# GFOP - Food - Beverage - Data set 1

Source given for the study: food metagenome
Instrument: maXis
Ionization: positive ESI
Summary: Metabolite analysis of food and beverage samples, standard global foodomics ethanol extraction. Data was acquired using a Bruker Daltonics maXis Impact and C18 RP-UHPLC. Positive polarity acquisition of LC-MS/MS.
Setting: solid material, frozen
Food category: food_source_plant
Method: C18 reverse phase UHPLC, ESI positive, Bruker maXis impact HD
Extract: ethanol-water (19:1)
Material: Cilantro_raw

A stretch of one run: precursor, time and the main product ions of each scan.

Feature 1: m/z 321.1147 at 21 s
strong (>30%): 321.1150
medium (5-30%): 84.0818 123.0452 127.0372 132.0998 133.0373 137.0609 138.0524 145.0454 148.0377 148.0642 159.0579 161.0278 219.0705 221.0463
weak (<5%): 109.0196 130.0484 130.0861

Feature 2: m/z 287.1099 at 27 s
strong (>30%): 123.0433 287.1094
medium (5-30%): 70.0656 107.0519 109.0330 112.0744 124.0493 127.0368 140.0699 166.0873 219.0143

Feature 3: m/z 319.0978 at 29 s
strong (>30%): 123.0446
medium (5-30%): 121.0272 124.0481 137.0237 138.0546 155.0301 178.9996 180.0345 197.0115 215.0215 237.0334 319.1001

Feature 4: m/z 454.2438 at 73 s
strong (>30%): 128.1065 454.2434
medium (5-30%): 129.1098 246.1485 452.2283
weak (<5%): 84.0823 128.0724 290.1749

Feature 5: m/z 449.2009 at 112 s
strong (>30%): 272.1628 290.1757 434.2205
medium (5-30%): 70.0668 109.0636 123.0440 140.0690 145.1017 151.0724 163.1108 187.1124 191.1073 205.1208 209.1211 233.1175 273.1671 291.1790 435.2186

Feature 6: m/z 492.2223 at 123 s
strong (>30%): 474.2117 492.2236
medium (5-30%): 201.0891 215.1065 243.1003 475.2167 476.2169
weak (<5%): 70.0666 123.0433 147.0439 199.0734 277.0684 289.0623 325.0822 337.1064 350.1647 352.1729 474.1368

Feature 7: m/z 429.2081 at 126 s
strong (>30%): 429.2071
medium (5-30%): 267.1202 411.2018 427.1973
weak (<5%): 148.0383

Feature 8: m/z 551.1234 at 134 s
strong (>30%): 163.0385
medium (5-30%): 145.0277 164.0420 249.0267 393.0519 405.0750 411.0608 429.0682
weak (<5%): 117.0342 135.0414 231.0174 273.0270 374.0777 387.0573 394.0519 430.0802 447.0866

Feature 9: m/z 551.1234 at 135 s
strong (>30%): 163.0386
medium (5-30%): 135.0432 145.0273 164.0432 273.0266 393.0511 411.0603 429.0709
weak (<5%): 117.0331 187.0258 231.0174 255.0157 377.0824 387.0564 405.0784 423.0841 430.0765 447.0758

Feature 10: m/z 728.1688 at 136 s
strong (>30%): 163.0384 377.0838
medium (5-30%): 374.0746 378.0868
weak (<5%): 164.0427 215.0528 355.1023 359.0708 585.1144

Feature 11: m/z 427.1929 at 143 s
strong (>30%): 427.1941
weak (<5%): 203.0602 425.1823

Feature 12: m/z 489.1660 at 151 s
strong (>30%): 443.1583 474.2135
medium (5-30%): 201.0904 215.1054 243.1042 475.2116

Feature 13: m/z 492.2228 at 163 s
strong (>30%): 474.2119
medium (5-30%): 201.0903 215.1063 243.1010 475.2148 492.2227
weak (<5%): 123.0436 173.0593 225.0899 352.1733 476.2189

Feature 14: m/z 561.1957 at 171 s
strong (>30%): 561.1960
medium (5-30%): 399.1501

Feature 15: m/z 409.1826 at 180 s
strong (>30%): 409.1833
medium (5-30%): 190.1303 226.1542 249.1089
weak (<5%): 105.0724 120.0891 123.0802 138.1027 147.0766 151.0747 158.9996 162.1358 163.1091 177.0568 191.1333 207.1444 219.0157 327.0912

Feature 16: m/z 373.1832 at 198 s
strong (>30%): 373.1841
medium (5-30%): 243.0869 371.1696
weak (<5%): 131.0869 172.0867 195.0777 211.1272 249.0881 293.0975

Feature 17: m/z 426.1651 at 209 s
strong (>30%): 163.1125 169.0852 181.1232 367.1712
medium (5-30%): 93.0692 107.0821 121.1004 151.0774 167.1077 185.1180 191.1055 209.1162 227.1250 249.0724 257.0491 259.0751 265.1076 411.1627

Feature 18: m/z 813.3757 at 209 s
strong (>30%): 429.1735
medium (5-30%): 169.0858 227.1273 287.0536 425.1770 426.1674 427.1891 430.1758
weak (<5%): 181.1214 209.1164 227.1631 228.1309 371.1689 389.1787 407.1906 409.1829 411.1988 425.1474

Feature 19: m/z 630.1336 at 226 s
strong (>30%): 290.1744 303.0506 331.0996 334.0636
medium (5-30%): 129.0526 203.0225 219.0158 237.0277 291.1810 304.0543 325.0361 377.0186 395.0264 419.0295 476.0778 476.5807 503.0524 521.0604

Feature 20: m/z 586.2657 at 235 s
strong (>30%): 586.2645
medium (5-30%): 70.0658 137.0593 337.1054 396.2003
weak (<5%): 107.0490 131.0448 161.0553 167.0689 209.0771 234.1428 246.1492 303.0479 397.2072 409.1857 568.2932 583.2969 584.3062

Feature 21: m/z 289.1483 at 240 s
strong (>30%): 287.0548
medium (5-30%): 153.0179 165.0163 171.0858 227.0952
weak (<5%): 98.9762 121.0287 137.0238 157.0687 177.0062 180.0898 183.0238 201.0761 213.0563 231.0678 245.1092 258.0494 259.0602

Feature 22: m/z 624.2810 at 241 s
strong (>30%): 622.0294 624.2811
medium (5-30%): 136.1116
weak (<5%): 70.0663 137.1156 272.1640 393.9696 434.2179 435.2208 475.9953 477.9894 540.0066 558.0172 606.2735

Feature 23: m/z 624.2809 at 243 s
strong (>30%): 622.0291 624.2811
medium (5-30%): 136.1116
weak (<5%): 70.0663 272.1641 393.9702 434.2175 435.2210 474.2126 475.9946 477.9906 540.0062 558.0186 622.2657

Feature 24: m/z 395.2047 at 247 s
strong (>30%): 395.2050
medium (5-30%): 393.1887

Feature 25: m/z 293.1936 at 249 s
strong (>30%): 212.0950 230.1058 248.1165
medium (5-30%): 72.0812 156.1377 175.0636 189.0792 193.0746 193.1235 194.0837 202.1252 207.0883 231.1087 249.1218 257.1177
weak (<5%): 171.0677 211.1287 213.0982

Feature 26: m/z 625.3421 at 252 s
strong (>30%): 622.0293
medium (5-30%): 540.0060 623.0331
weak (<5%): 393.9702 455.9859 475.9948 477.9900 541.0071 558.0177

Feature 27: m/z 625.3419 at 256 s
strong (>30%): 622.0294
medium (5-30%): 477.9889 540.0062 623.0330
weak (<5%): 305.2471 393.9695 413.9769 455.9873 475.9951 541.0107 558.0172

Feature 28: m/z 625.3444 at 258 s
strong (>30%): 622.0295
medium (5-30%): 540.0057 623.0328
weak (<5%): 393.9699 455.9868 475.9930 477.9902 541.0098 558.0184

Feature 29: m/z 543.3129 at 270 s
strong (>30%): 543.3140
medium (5-30%): 363.2498 541.2989
weak (<5%): 109.0994 135.1142 151.1077 193.1595 203.0500 207.0640 211.1760 212.1711 221.0802 281.1550 307.1864 343.1713 364.2565 365.2643 385.1899

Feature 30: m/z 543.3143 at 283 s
strong (>30%): 543.3150
medium (5-30%): 541.3002
weak (<5%): 203.0516 221.0797 275.1238 279.1172 293.1432 311.1261 361.2369 363.2490 381.2610 499.3379 541.2296

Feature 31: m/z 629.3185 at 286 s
strong (>30%): 315.1208 629.3176
medium (5-30%): 285.1237 293.1398 316.1222 583.3114 585.3275 627.3007
weak (<5%): 109.0984 175.1513 209.0812 243.1192 317.1294 381.2669 448.1846 543.3146 586.3320 587.3405

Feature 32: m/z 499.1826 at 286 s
strong (>30%): 195.0646 251.1275 315.1215
medium (5-30%): 127.0387 137.0603 159.0308 175.0778 177.0525 205.1270 233.1116 252.1300 297.0624 316.1236 367.1050 455.2353

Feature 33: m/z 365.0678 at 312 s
strong (>30%): 244.0202
medium (5-30%): 201.0538 235.0155 291.0180 309.0283
weak (<5%): 202.0598 230.0579 245.0247 246.0181 253.0252

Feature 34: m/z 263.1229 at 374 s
strong (>30%): 131.0020 149.0122 156.0372 167.0219
medium (5-30%): 93.0199 97.0287 98.9755 112.9912 116.9839 119.0167 128.0229 133.0647 158.9956 161.0110 189.0549 191.0211 203.0215 207.0646

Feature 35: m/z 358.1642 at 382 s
strong (>30%): 156.0363
medium (5-30%): 98.9745 117.0219 131.0006 147.0318 149.0124 158.9971 167.0219 177.0069 191.0222 219.0179 228.0586 277.1362 293.0555 311.0636 317.1779 335.1870 358.1666

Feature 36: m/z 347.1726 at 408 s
strong (>30%): 131.0020 149.0126 156.0350
medium (5-30%): 97.0289 147.0305 158.9971 167.0227 177.0069 189.0065 191.0256 228.0565 237.0607 266.1450 293.0568 311.0669 313.2044 331.2144 347.1731

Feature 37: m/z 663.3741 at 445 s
strong (>30%): 663.3710
medium (5-30%): 413.1777 469.2769 491.2607 492.2606 622.0318

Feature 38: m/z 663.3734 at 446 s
strong (>30%): 663.3743
medium (5-30%): 413.1832 491.2611 622.0269
weak (<5%): 414.1811 492.2642

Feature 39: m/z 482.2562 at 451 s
strong (>30%): 148.9965 337.2745
medium (5-30%): 147.1168 338.2775
weak (<5%): 81.0707 93.0695 95.0832 109.1013 123.1183 127.0164 133.1007 135.1182 151.1143 263.2413 337.2214 359.2583

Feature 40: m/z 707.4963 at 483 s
strong (>30%): 707.4932
weak (<5%): 707.3387

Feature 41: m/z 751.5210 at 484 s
strong (>30%): 751.5202
weak (<5%): 95.0869 148.9978 247.2056 291.2332 749.4849

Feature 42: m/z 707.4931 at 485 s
strong (>30%): 707.4955
weak (<5%): 706.4919 707.3381

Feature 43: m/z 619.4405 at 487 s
strong (>30%): 540.0070 619.4412
medium (5-30%): 393.9718 455.9883 475.9949 477.9914 558.0175
weak (<5%): 125.9922 287.9462 289.9442 331.9542 351.9615 353.9579 413.9778 415.9728 457.9842 478.9901 541.0105

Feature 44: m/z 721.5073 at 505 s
strong (>30%): 721.5093
medium (5-30%): 595.4736 599.5036 600.5060
weak (<5%): 149.0000 161.1323 183.0483 263.2388 337.2747 596.4742 597.4817

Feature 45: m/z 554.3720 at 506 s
strong (>30%): 554.3737
weak (<5%): 551.6309

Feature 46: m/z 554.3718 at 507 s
strong (>30%): 554.3751

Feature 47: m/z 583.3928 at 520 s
strong (>30%): 583.3956
medium (5-30%): 447.2925 581.3777
weak (<5%): 145.1057 455.3803 558.0184

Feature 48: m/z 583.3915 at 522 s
strong (>30%): 583.3937
weak (<5%): 389.2539 558.0060

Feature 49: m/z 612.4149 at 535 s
strong (>30%): 612.4160
weak (<5%): 303.0500 389.2570 505.3365 609.4170

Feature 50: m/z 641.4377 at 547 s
strong (>30%): 641.4371
medium (5-30%): 638.3007
weak (<5%): 578.2769 639.3080

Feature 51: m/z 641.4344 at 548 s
strong (>30%): 641.4349
medium (5-30%): 578.2699 638.2982
weak (<5%): 505.3422 517.3873 577.2723 599.2888 639.3065

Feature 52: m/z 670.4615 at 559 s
strong (>30%): 670.4570
medium (5-30%): 575.5063 576.5130 667.4063
weak (<5%): 389.2594 668.4060

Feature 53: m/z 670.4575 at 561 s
strong (>30%): 670.4567
medium (5-30%): 575.5061 576.5122
weak (<5%): 447.2957 667.4011 668.4031

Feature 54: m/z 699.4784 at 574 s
strong (>30%): 575.5078 699.4781
medium (5-30%): 239.2339 564.2720 573.4935 576.5089 577.5210 599.5054 600.5090 601.5211 608.2620 650.2709 696.3119
weak (<5%): 95.0876 313.2774 518.2355 574.4912 697.3194

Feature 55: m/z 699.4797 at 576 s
strong (>30%): 384.3276 401.3539 665.6006
medium (5-30%): 355.3016 385.3292 402.3595 573.4916 575.5059 576.5054 599.5042 666.6027 699.4791
weak (<5%): 131.0857 574.4936 577.5192 600.5120 603.5247 667.6055

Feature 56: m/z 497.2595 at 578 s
strong (>30%): 494.5683 495.5710
medium (5-30%): 189.0041 225.0440 332.1588 333.1523
weak (<5%): 91.0391 127.0422 140.9834 169.0300 174.9888 179.0163 183.0275 186.9949 202.9980 203.0212 209.0087 335.2596

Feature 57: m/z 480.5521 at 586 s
strong (>30%): 480.5507
medium (5-30%): 184.0733

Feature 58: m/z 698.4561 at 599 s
strong (>30%): 575.5033 599.5052 698.4512
medium (5-30%): 95.0842 120.9648 135.1173 263.2371 337.2752 573.4882 576.5075 577.5230 597.4915 598.4870 600.5057 601.5162 675.4456 675.9567 695.4717

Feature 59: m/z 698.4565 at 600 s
strong (>30%): 575.5085 599.5019 698.4527
medium (5-30%): 155.0102 239.2402 263.2392 337.2752 573.4916 574.4966 576.5106 577.5127 597.4940 598.4992 600.5103 601.5195 603.5376 675.9510 695.4587

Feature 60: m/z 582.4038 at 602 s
strong (>30%): 582.4056
medium (5-30%): 579.3561
weak (<5%): 522.5922 558.0177 580.3542
